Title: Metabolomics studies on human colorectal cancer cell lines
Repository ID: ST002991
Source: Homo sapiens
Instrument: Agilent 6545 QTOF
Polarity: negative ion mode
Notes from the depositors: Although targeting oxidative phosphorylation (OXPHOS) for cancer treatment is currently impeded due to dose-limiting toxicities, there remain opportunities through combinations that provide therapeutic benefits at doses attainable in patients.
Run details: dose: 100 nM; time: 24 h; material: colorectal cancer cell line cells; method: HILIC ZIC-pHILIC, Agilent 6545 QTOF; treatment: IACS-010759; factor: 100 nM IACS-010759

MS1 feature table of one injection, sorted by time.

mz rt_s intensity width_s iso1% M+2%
198.970 1849 2.3e3 18 - -
693.972 1849 2.2e3 58 - -
357.931 1851 2.4e3 40 - -
94.005 1852 2.3e3 7 - -
694.958 1853 4.4e3 133 - -
189.031 1853 3.0e3 30 - -
164.003 1853 2.9e3 37 - -
603.960 1854 6.5e3 122 - -
325.205 1854 5.4e3 27 - -
416.113 1854 4.2e3 3 - -
484.880 1854 2.1e3 24 - -
436.112 1855 5.5e3 7 - -
644.959 1855 4.3e3 131 - -
498.979 1856 2.8e3 11 - -
562.900 1856 2.2e3 6 - -
644.987 1856 2.2e3 7 - -
418.100 1857 7.1e3 3 - -
444.998 1857 3.4e3 8 - -
391.095 1857 3.2e3 22 - -
331.001 1857 2.6e3 4 - -
302.931 1858 3.0e3 15 - -
245.918 1858 2.3e3 74 - -
844.948 1859 3.6e3 39 - -
87.007 1859 3.6e3 30 - -
342.047 1859 2.3e3 31 - -
617.066 1859 2.1e3 5 - -
352.099 1859 8.3e3 3 - -
560.901 1859 4.7e3 10 - -
799.135 1859 4.5e3 51 55 -
247.460 1859 4.4e3 9 - -
165.000 1860 5.3e3 5 - -
435.106 1913 3.1e3 10 - -
249.994 1916 1.0e4 13 - -
560.873 1920 2.1e3 7 - -
252.015 1921 1.0e4 11 - -
234.022 1921 7.2e3 7 - -
119.050 1921 6.8e3 4 - -
190.015 1921 6.5e3 5 - -
252.034 1921 6.2e3 11 - -
1169.972 1921 4.7e3 8 30 -
146.024 1921 4.4e3 5 - -
190.030 1921 3.5e3 8 - -
434.099 1921 3.0e3 9 - -
94.981 1921 2.9e3 20 - -
799.131 1921 2.7e3 6 66 -
416.088 1921 2.6e3 7 - -
817.140 1921 2.5e3 9 69 -
337.905 1921 2.5e3 5 - -
827.986 1921 2.5e3 6 - -
146.040 1921 2.1e3 9 - -
